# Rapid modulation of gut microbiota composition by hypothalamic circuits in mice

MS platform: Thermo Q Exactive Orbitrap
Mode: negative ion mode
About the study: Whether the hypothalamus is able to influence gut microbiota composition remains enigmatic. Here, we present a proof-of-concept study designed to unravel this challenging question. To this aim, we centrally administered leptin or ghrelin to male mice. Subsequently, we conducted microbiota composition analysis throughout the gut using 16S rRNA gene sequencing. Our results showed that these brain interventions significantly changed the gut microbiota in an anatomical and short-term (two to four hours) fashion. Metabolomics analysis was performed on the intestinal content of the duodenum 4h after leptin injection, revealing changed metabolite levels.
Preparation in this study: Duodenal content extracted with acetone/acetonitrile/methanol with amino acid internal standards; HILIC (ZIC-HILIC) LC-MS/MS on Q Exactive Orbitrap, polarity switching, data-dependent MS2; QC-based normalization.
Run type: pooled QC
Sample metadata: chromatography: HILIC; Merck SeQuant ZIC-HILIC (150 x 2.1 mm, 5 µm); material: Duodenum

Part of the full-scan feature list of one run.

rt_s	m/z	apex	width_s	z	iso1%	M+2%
826	322.0446	1.3e5	16	-	-	-
826	182.9803	1.0e5	42	-	-	-
826	346.1371	8.0e4	13	-	-	-
826	360.1527	5.0e4	23	-	-	-
826	124.0164	3.2e4	39	-	-	-
829	132.8691	6.5e5	58	-	-	-
829	259.1045	5.5e5	16	-	-	-
829	175.0257	2.6e5	52	-	-	-
829	136.8644	1.6e5	58	-	-	-
829	435.2359	1.3e5	16	-	-	-
829	140.9815	5.6e4	29	-	-	-
829	107.9951	4.3e4	42	-	-	-
829	146.9244	4.0e4	19	-	-	-
832	91.0290	2.1e5	29	-	-	-
832	289.1153	1.3e5	13	-	-	-
832	144.9786	5.6e4	23	-	-	-
832	372.1682	5.6e4	13	-	-	-
832	116.9085	3.7e4	23	-	-	-
832	69.0095	3.6e4	52	-	-	-
832	132.9552	2.9e4	23	-	-	-
832	68.0142	2.6e4	36	-	-	-
836	90.9816	3.9e5	16	-	-	-
836	188.0685	2.7e5	13	-	-	-
836	91.0279	2.5e5	13	-	-	-
836	144.0676	2.7e4	36	-	-	-
839	376.1476	3.5e5	13	-	-	-
839	292.1148	3.4e5	16	-	-	-
839	248.9220	2.0e5	52	-	-	-
839	146.9398	1.9e5	61	-	-	-
839	254.0631	1.8e5	13	-	-	-
839	301.1306	1.5e5	13	-	-	-
839	133.0114	1.1e5	20	-	-	-
839	420.1742	6.0e4	36	-	-	-
839	135.9722	5.9e4	49	-	-	-
839	158.8478	4.7e4	42	-	-	-
839	118.0061	4.5e4	16	-	-	-
839	233.9358	3.9e4	52	-	-	-
839	355.1109	3.9e4	20	-	-	-
839	175.0033	3.8e4	84	-	-	-
839	138.8614	3.4e4	52	-	-	-
842	245.0891	2.6e5	13	-	-	-
842	90.9800	2.2e5	16	-	-	-
842	164.9580	1.6e5	52	-	-	-
842	164.8371	1.4e5	42	-	-	-
842	433.1691	1.2e5	13	-	-	-
842	140.0132	1.2e5	58	-	-	-
842	217.9923	9.3e4	46	-	-	-
842	417.1742	7.2e4	20	-	-	-
842	203.9373	6.7e4	55	-	-	-
842	333.1419	6.5e4	39	-	-	-
842	249.9422	5.5e4	58	-	-	-
842	135.0772	4.5e4	235	-	-	-
842	308.0986	3.5e4	49	-	-	-
842	232.9446	3.5e4	49	-	-	-
842	149.9989	3.5e4	29	-	-	-
842	121.0055	3.2e4	55	-	-	-
845	134.8663	3.3e5	58	-	-	-
845	86.0001	2.8e5	58	-	-	-
845	129.9770	2.4e5	49	-	-	-
845	349.1367	1.6e5	13	-	-	-
845	180.9740	1.6e5	45	-	-	-
845	189.9325	1.3e5	87	-	-	-
845	159.9730	1.3e5	49	-	-	-
845	399.0469	1.0e5	16	-	-	-
845	119.9482	9.8e4	36	-	-	-
845	229.9374	9.1e4	55	-	-	-
845	157.0129	7.7e4	46	-	-	-
845	210.9697	6.6e4	42	-	-	-
845	197.9637	6.2e4	45	-	-	-
845	99.0095	5.3e4	213	-	-	-
845	159.0674	4.7e4	46	-	-	-
845	267.9526	4.6e4	52	-	-	-
845	286.9507	3.8e4	33	-	-	-
845	236.0052	3.5e4	42	-	-	-
845	137.1058	2.9e4	42	-	-	-
845	666.1633	2.5e4	49	-	-	-
849	162.8402	5.3e5	42	-	-	-
849	91.0274	3.7e5	46	-	-	-
849	357.2509	1.7e5	16	-	-	-
849	254.0154	1.5e5	20	-	-	-
849	130.9586	1.0e5	52	-	-	-
849	458.2982	9.3e4	20	-	-	-
849	226.9967	7.7e4	36	-	-	-
849	124.0085	6.4e4	29	-	-	-
849	237.9501	5.3e4	29	-	-	-
849	126.9063	5.2e4	26	-	-	-
849	180.9007	5.0e4	39	-	-	-
849	194.9250	4.7e4	68	-	-	-
849	233.9303	4.6e4	52	-	-	-
849	121.9453	4.1e4	26	-	-	-
849	238.0207	3.9e4	42	-	-	-
849	245.9472	2.9e4	49	-	-	-
849	182.9226	2.7e4	49	-	-	-
849	154.0157	2.0e4	29	-	-	-
852	218.0788	5.8e5	16	-	-	-
852	90.9806	3.8e5	74	-	-	-
852	182.9809	9.2e4	29	-	-	-
852	102.9578	8.9e4	49	-	-	-
852	210.9321	6.7e4	36	-	-	-
852	214.8805	5.7e4	33	-	-	-
852	235.9264	4.9e4	49	-	-	-
852	115.0161	4.7e4	55	-	-	-
852	207.9192	4.5e4	42	-	-	-
852	118.9053	4.4e4	33	-	-	-
852	186.9346	4.0e4	49	-	-	-
852	140.0366	3.4e4	132	-	-	-
852	139.0050	3.3e4	16	-	-	-
852	222.9244	2.9e4	33	-	-	-
855	142.9828	1.5e5	49	-	-	-
855	182.9981	1.2e5	55	-	-	-
855	565.0479	9.3e4	16	-	-	-
855	146.9245	3.7e4	23	-	-	-
855	414.2729	2.6e4	13	-	-	-
859	160.8431	5.2e5	45	-	-	-
859	112.9386	3.3e5	16	-	-	-
859	187.8618	3.2e5	45	-	-	-
859	189.8588	1.9e5	42	-	-	-
859	208.9351	1.7e5	33	-	-	-
859	221.9032	5.3e4	46	-	-	-
859	129.0319	4.6e4	216	-	-	-
859	191.8562	4.0e4	16	-	-	-
859	154.9294	3.7e4	46	-	-	-
859	543.2893	3.2e4	13	-	-	-
859	127.9405	2.9e4	26	-	-	-
859	201.0024	2.4e4	26	-	-	-
862	68.9958	4.9e5	13	-	-	-
862	235.9539	3.1e5	39	-	-	-
862	116.9299	1.4e5	62	-	-	-
862	172.9587	1.2e5	49	-	-	-
862	157.9773	1.1e5	49	-	-	-
862	368.1941	9.4e4	16	-	-	-
862	258.9156	8.0e4	42	-	-	-
862	240.9110	7.7e4	36	-	-	-
862	145.9428	6.3e4	58	-	-	-
862	248.9603	6.2e4	42	-	-	-
862	63.9926	5.6e4	55	-	-	-
862	208.9741	5.0e4	49	-	-	-
862	340.1421	4.3e4	13	-	-	-
862	125.0006	4.2e4	49	-	-	-
862	168.9822	4.1e4	49	-	-	-
862	174.0029	3.3e4	36	-	-	-
865	267.1459	3.7e5	13	-	-	-
865	338.1835	2.0e5	13	-	-	-
865	275.0994	5.3e4	23	-	-	-
865	346.1370	4.2e4	16	-	-	-
865	181.9385	2.5e4	19	-	-	-
868	285.1023	2.1e5	13	-	-	-
868	182.9960	1.1e5	42	-	-	-
868	144.0314	2.1e4	26	-	-	-
871	91.0283	3.4e5	16	-	-	-
871	428.1206	5.4e4	29	-	-	-
875	594.1962	2.7e5	16	1	20	-
875	122.9866	2.3e5	16	-	-	-
875	274.0694	1.9e5	16	-	-	-
875	78.9584	1.0e5	16	-	-	-
875	479.1173	8.7e4	26	-	-	-
875	507.1178	6.7e4	19	-	-	-
875	324.1677	6.0e4	16	-	-	-
875	662.1849	3.4e4	13	-	-	-
878	218.0359	3.2e5	29	-	-	-
878	296.0516	2.4e5	35	-	-	-
878	228.0530	1.7e5	19	-	-	-
878	317.0101	1.6e5	22	-	-	-
878	229.0617	1.1e5	22	-	-	-
878	220.0329	1.0e5	29	-	-	-
878	280.0355	9.0e4	29	-	-	-
878	78.9593	7.0e4	16	-	-	-
878	401.1021	4.6e4	26	-	-	-
878	272.0900	3.7e4	26	-	-	-
881	228.0742	1.2e5	19	-	-	-
881	271.0044	4.5e4	32	-	-	-
881	306.0415	4.0e4	19	-	-	-
881	413.1623	3.2e4	19	-	-	-
884	133.0104	9.1e4	39	-	-	-
887	267.1460	5.7e5	13	-	-	-
887	426.2723	1.2e5	13	-	-	-
887	133.0208	1.1e5	71	-	-	-
887	255.0097	3.7e4	119	-	-	-
887	132.9746	2.7e4	29	-	-	-
891	245.0543	2.5e5	35	-	-	-
891	364.0396	5.0e4	16	-	-	-
891	373.9946	3.5e4	19	-	-	-
891	166.0158	2.9e4	29	-	-	-
894	68.9958	4.7e5	32	-	-	-
894	253.1306	4.3e5	13	-	-	-
894	316.1267	1.2e5	13	-	-	-
894	320.1732	1.1e5	16	-	-	-
894	154.9998	5.8e4	48	-	-	-
894	217.9924	3.0e4	13	-	-	-
897	354.1784	3.7e5	13	-	-	-
897	372.2255	2.2e5	16	-	-	-
897	155.0474	1.8e5	116	-	-	-
897	228.9826	8.1e4	29	-	-	-
897	312.9287	4.6e4	58	-	-	-
897	276.9707	3.9e4	42	-	-	-
897	156.0063	2.9e4	16	-	-	-
900	455.2255	1.4e5	19	-	-	-
900	90.9940	1.3e5	103	-	-	-
900	229.9375	1.1e5	61	-	-	-
900	88.9886	7.8e4	71	-	-	-
